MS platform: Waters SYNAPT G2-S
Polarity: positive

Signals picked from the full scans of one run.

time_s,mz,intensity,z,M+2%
191,235.132,7.8e2,-,-
195,128.062,2.1e3,-,-
195,265.143,1.5e3,-,-
195,123.081,1.2e3,-,-
195,293.046,7.9e2,-,-
195,323.145,7.7e2,-,-
195,341.176,6.2e2,-,-
198,140.068,2.1e3,-,-
198,107.049,1.9e3,-,-
198,449.179,1.2e3,-,-
198,223.063,9.4e2,-,-
198,243.119,8.6e2,-,-
198,153.055,8.4e2,-,-
198,337.162,8.2e2,-,-
198,465.171,7.0e2,-,-
198,271.095,3.2e2,-,-
198,124.956,2.6e2,-,-
203,273.166,1.8e3,-,-
203,177.055,1.6e3,-,-
203,301.074,1.0e3,-,-
203,279.120,9.1e2,-,-
203,409.143,7.0e2,-,-
203,179.065,4.3e2,-,-
203,202.049,2.4e2,-,-
207,287.146,2.3e3,-,-
207,423.161,2.3e3,-,-
207,165.091,2.2e3,-,-
207,209.116,1.7e3,-,-
207,229.141,1.5e3,-,-
207,181.932,4.4e2,-,-
207,117.960,3.1e2,-,-
211,250.111,2.1e3,-,-
211,239.125,2.1e3,-,-
211,407.130,2.0e3,-,-
211,151.039,1.8e3,-,-
211,409.147,1.7e3,-,-
211,409.182,1.2e3,-,-
211,223.907,6.8e2,-,-
211,473.196,6.3e2,-,-
211,291.122,4.4e2,-,-
211,220.113,3.7e2,-,-
211,179.917,3.0e2,-,-
215,135.081,2.3e3,-,-
215,135.044,2.1e3,-,-
215,447.196,1.9e3,-,-
215,253.180,1.9e3,-,-
215,469.177,1.8e3,-,-
215,455.224,1.4e3,-,-
215,423.126,1.3e3,-,-
220,129.067,1.8e3,-,-
220,159.956,7.5e2,-,-
220,401.143,7.5e2,-,-
220,171.101,3.6e2,-,-
223,316.212,2.1e3,-,-
223,149.060,1.6e3,-,-
223,408.133,3.7e2,-,-
227,151.076,2.3e3,-,-
227,199.021,2.2e3,-,-
227,471.218,1.5e3,-,-
227,359.132,1.5e3,-,-
227,231.099,9.6e2,-,-
227,455.189,5.5e2,-,-
227,214.986,4.3e2,-,-
231,145.065,2.2e3,-,-
231,399.162,2.1e3,-,-
231,311.147,2.1e3,-,-
231,303.089,2.0e3,-,-
231,165.070,2.0e3,-,-
231,419.098,2.0e3,-,-
231,247.132,2.0e3,-,-
231,301.142,1.8e3,-,-
231,349.096,1.8e3,-,-
231,243.138,1.6e3,-,-
231,376.024,1.5e3,-,-
231,187.051,1.4e3,-,-
231,249.111,1.2e3,-,-
231,459.099,1.2e3,-,-
231,370.154,1.2e3,-,-
231,185.132,1.0e3,-,-
231,126.948,8.8e2,-,-
231,167.974,8.2e2,-,-
231,110.975,7.3e2,-,-
231,321.064,5.9e2,-,-
231,499.119,4.8e2,-,-
231,179.106,4.6e2,-,-
235,189.091,2.3e3,-,-
235,165.055,1.9e3,-,-
235,223.096,1.8e3,-,-
235,121.101,1.5e3,-,-
235,421.114,1.2e3,-,-
235,113.940,2.3e2,-,-
240,171.080,2.3e3,-,-
240,251.126,2.2e3,-,-
240,137.060,2.0e3,-,-
240,191.940,6.2e2,-,-
240,455.091,5.4e2,-,-
240,277.141,4.3e2,-,-
243,173.132,8.2e2,-,-
243,201.956,5.8e2,-,-
243,389.119,4.4e2,-,-
248,444.131,2.5e3,-,-
248,141.070,2.4e3,-,-
248,277.052,2.1e3,-,-
248,217.087,2.0e3,-,-
248,179.054,1.9e3,-,-
248,512.107,1.8e3,-,-
248,174.013,1.5e3,-,-
248,347.079,1.3e3,-,-
248,127.054,1.3e3,-,-
248,318.055,1.2e3,-,-
248,152.986,1.2e3,-,-
248,113.023,1.2e3,-,-
248,289.072,9.4e2,-,-
248,167.086,9.3e2,-,-
248,204.087,7.7e2,-,-
248,154.966,7.4e2,-,-
248,336.065,6.8e2,-,-
248,337.161,4.6e2,-,-
251,196.976,5.9e2,-,-
251,523.252,5.7e2,-,-
255,203.047,2.3e3,-,-
255,358.049,2.2e3,-,-
255,217.044,1.9e3,-,-
255,261.112,1.7e3,-,-
255,471.057,1.0e3,-,-
255,431.131,7.3e2,-,-
255,391.138,5.9e2,-,-
260,433.080,2.0e3,-,-
260,201.091,1.8e3,-,-
260,341.102,1.5e3,-,-
260,355.116,1.2e3,-,-
260,438.136,1.1e3,-,-
260,448.043,1.0e3,-,-
260,473.198,9.1e2,-,-
260,330.054,9.0e2,-,-
260,174.043,7.1e2,-,-
260,181.051,4.4e2,-,-
260,145.930,3.3e2,-,-
263,409.147,1.2e3,-,-
263,453.106,6.6e2,-,-
263,131.951,6.5e2,-,-
263,237.933,5.7e2,-,-
268,267.120,2.2e3,-,-
268,413.142,1.3e3,-,-
268,161.133,4.3e2,-,-
271,203.107,2.4e3,-,-
271,133.101,2.3e3,-,-
271,199.021,2.2e3,-,-
271,157.101,1.7e3,-,-
271,159.080,1.7e3,-,-
271,183.116,1.5e3,-,-
271,171.117,1.4e3,-,-
271,153.070,1.3e3,-,-
271,121.101,1.3e3,-,-
271,189.128,1.2e3,-,-
271,169.100,8.7e2,-,-
271,217.122,7.9e2,-,-
271,185.132,7.1e2,-,-
271,217.547,5.3e2,-,-
271,175.148,4.8e2,-,-
271,207.102,4.8e2,-,-
276,422.064,2.3e3,-,-
276,197.080,2.3e3,-,-
276,292.038,2.0e3,-,-
276,469.203,1.5e3,-,-
276,317.138,1.4e3,-,-
276,235.133,1.3e3,-,-
276,473.078,1.2e3,-,-
276,202.045,1.1e3,-,-
276,414.269,9.9e2,-,-
276,348.064,9.0e2,-,-
276,297.115,7.4e2,-,-
276,152.062,7.0e2,-,-
276,138.055,3.9e2,-,-
276,279.157,3.1e2,-,-
280,253.142,1.8e3,-,-
280,233.152,1.2e3,-,-
280,156.043,5.1e2,-,-
283,271.205,7.0e2,-,-
283,265.105,4.3e2,-,-
288,445.146,2.2e3,-,-
288,333.130,1.9e3,-,-
288,163.112,1.7e3,-,-
291,457.202,1.2e3,-,-
291,279.121,9.7e2,-,-
291,419.129,6.5e2,-,-
291,281.172,5.0e2,-,-
291,199.181,3.9e2,-,-
291,137.964,3.4e2,-,-
291,397.145,2.9e2,-,-
296,190.933,2.1e3,-,-
296,165.090,1.2e3,-,-
296,191.143,1.0e3,-,-
296,142.967,8.1e2,-,-
296,307.152,6.6e2,-,-
296,124.956,5.1e2,-,-
299,411.163,2.2e3,-,-
299,268.911,1.8e3,-,-
299,125.986,1.5e3,-,-
299,114.971,6.4e2,-,-
299,120.082,4.2e2,-,-
299,101.940,4.0e2,-,-
299,214.917,3.7e2,-,-
304,253.143,2.0e3,-,-
304,191.939,8.8e2,-,-
304,486.233,5.9e2,-,-
304,192.923,3.4e2,-,-
304,111.969,2.9e2,-,-
308,209.117,2.3e3,-,-
308,283.085,1.8e3,-,-
308,180.026,1.5e3,-,-
308,285.076,1.4e3,-,-
308,289.103,7.6e2,-,-
308,161.060,5.8e2,-,-
308,302.078,3.2e2,-,-
308,116.951,2.7e2,-,-
308,102.955,2.2e2,-,-
311,245.116,2.1e3,-,-
311,437.116,1.7e3,-,-
311,144.992,7.3e2,-,-
311,396.138,3.3e2,-,-
311,309.937,3.3e2,-,-
311,222.960,2.2e2,-,-
316,117.070,2.0e3,-,-
316,219.061,1.2e3,-,-
316,236.939,1.0e3,-,-
316,117.935,9.7e2,-,-
316,245.894,8.6e2,-,-
316,385.146,8.0e2,-,-
316,179.917,4.3e2,-,-
316,453.172,3.8e2,-,-
319,126.972,1.4e3,-,-
319,218.928,1.2e3,-,-
319,208.944,9.8e2,-,-
319,167.917,9.0e2,-,-
319,209.928,5.0e2,-,-
319,196.912,4.4e2,-,-
319,233.154,3.3e2,-,-
319,201.887,2.5e2,-,-
324,233.078,1.4e3,-,-
324,151.922,1.1e3,-,-
324,159.957,1.1e3,-,-
324,158.961,8.5e2,-,-
324,130.966,7.9e2,-,-
324,191.144,7.2e2,-,-
324,209.939,6.6e2,-,-
324,191.942,6.5e2,-,-
324,192.949,5.7e2,-,-
324,307.860,3.4e2,-,-
324,102.013,3.4e2,-,-
324,171.100,2.8e2,-,-
327,223.907,8.9e2,-,-
327,250.900,6.3e2,-,-
327,184.886,5.0e2,-,-
327,116.975,3.4e2,-,-
327,357.842,2.1e2,-,-
332,497.141,1.6e3,-,-
332,112.956,9.7e2,-,-
332,331.208,7.9e2,-,-
332,179.065,4.7e2,-,-
332,213.922,2.9e2,-,-
336,203.107,2.2e3,-,-
336,318.054,1.7e3,-,-
336,141.959,1.1e3,-,-
336,359.080,9.0e2,-,-
336,220.111,4.3e2,-,-
336,153.067,3.3e2,-,-
339,210.054,2.0e3,-,-
339,425.141,2.0e3,-,-
339,317.138,1.8e3,-,-
339,473.197,1.4e3,-,-
339,141.018,4.6e2,-,-
339,193.917,4.0e2,-,-
344,327.123,2.3e3,-,-
344,409.146,2.2e3,-,-
344,199.112,1.8e3,-,-
344,253.122,1.7e3,-,-
344,407.131,1.4e3,-,-
344,171.118,1.1e3,-,-
344,265.122,9.7e2,-,-
344,309.112,6.6e2,-,-
344,225.127,6.3e2,-,-
347,345.188,1.3e3,-,-
352,486.232,2.3e3,1,-
352,473.254,2.3e3,-,-
352,130.050,2.2e3,-,-
352,177.055,5.0e2,-,-
352,499.215,4.9e2,-,-
355,177.091,2.4e3,-,-
355,381.152,1.8e3,-,-
355,159.030,8.1e2,-,-
355,349.097,4.7e2,-,-
355,309.165,4.7e2,-,-
360,267.174,2.3e3,-,-
360,245.154,2.3e3,-,-
360,197.133,2.0e3,-,-
360,282.112,1.8e3,-,-
360,169.101,1.8e3,-,-
360,183.117,1.7e3,-,-
360,232.998,1.4e3,-,-
360,223.095,1.3e3,-,-
360,236.168,1.2e3,-,-
360,213.128,1.2e3,-,-
360,467.190,9.9e2,-,-
360,205.086,7.4e2,-,-
360,171.149,7.0e2,-,-
360,179.107,6.1e2,-,-
364,235.168,1.9e3,-,-
364,341.120,1.7e3,-,-
364,137.096,1.2e3,-,-
364,399.162,3.4e2,-,-
367,413.214,2.2e3,-,-
367,151.076,2.0e3,-,-
367,427.158,1.9e3,-,-
367,435.161,1.7e3,-,-
367,217.158,1.4e3,-,-
372,127.054,2.3e3,-,-
372,149.133,2.3e3,-,-
372,211.148,1.8e3,-,-
372,171.080,1.5e3,-,-
372,221.154,1.3e3,-,-
372,231.138,1.1e3,-,-
376,147.117,2.5e3,-,-
376,187.148,1.9e3,-,-
380,110.020,2.1e3,-,-
380,219.138,1.8e3,-,-
380,107.086,1.6e3,-,-
380,194.118,1.2e3,-,-
380,163.112,1.1e3,-,-
384,171.117,2.3e3,-,-
384,185.132,1.6e3,-,-
384,167.106,1.3e3,-,-
384,233.115,1.2e3,-,-
384,261.148,1.1e3,-,-
384,217.122,9.9e2,-,-
384,414.268,7.6e2,-,-
384,315.178,7.4e2,-,-
389,172.976,2.1e3,-,-
389,139.112,1.9e3,-,-
389,189.127,7.3e2,-,-
392,279.157,1.4e3,-,-
392,339.177,7.6e2,-,-
392,333.168,7.1e2,-,-
392,397.183,6.4e2,-,-
396,295.151,2.0e3,-,-
396,427.195,1.5e3,-,-
396,109.101,1.4e3,-,-
396,249.147,1.4e3,-,-
396,529.260,1.3e3,-,-
396,377.193,1.2e3,-,-
396,481.203,1.1e3,-,-
396,393.223,9.6e2,-,-
396,337.165,6.6e2,-,-
404,166.084,6.6e2,-,-
409,151.075,1.8e3,-,-
409,483.220,1.5e3,-,-
409,429.241,5.1e2,-,-
413,373.272,2.5e3,-,-
413,293.172,4.6e2,-,-
418,175.148,2.4e3,-,-
418,323.183,2.4e3,-,-
418,351.179,2.0e3,-,-
418,463.192,1.7e3,-,-
418,263.163,1.5e3,-,-
418,193.122,1.4e3,-,-
418,149.133,1.3e3,-,-
418,365.193,9.3e2,-,-
418,347.183,7.8e2,-,-
421,407.165,1.8e3,-,-
421,487.228,1.6e3,-,-
421,232.997,1.2e3,-,-
425,207.175,1.9e3,-,-
425,243.210,5.1e2,-,-
429,511.248,2.4e3,-,-
429,377.229,9.8e2,-,-
429,537.267,6.4e2,-,-
429,191.181,3.0e2,-,-
433,251.101,1.5e3,-,-
433,247.169,1.3e3,-,-
433,303.158,1.3e3,-,-
433,227.180,7.7e2,-,-
433,126.948,7.2e2,-,-
433,211.148,4.4e2,-,-
438,301.074,8.9e2,-,-
438,467.222,4.0e2,-,-
438,465.216,2.9e2,-,-
441,443.106,1.1e3,-,-
441,409.123,6.8e2,-,-
441,116.972,4.6e2,-,-
446,156.043,4.6e2,-,-
446,142.991,2.8e2,-,-
446,317.123,2.7e2,-,-
450,249.184,1.9e3,-,-
450,203.179,1.4e3,-,-
450,289.177,1.3e3,-,-
450,291.158,5.4e2,-,-
450,144.992,3.9e2,-,-
450,137.964,3.4e2,-,-
450,275.162,2.7e2,-,-
453,391.208,1.6e3,-,-
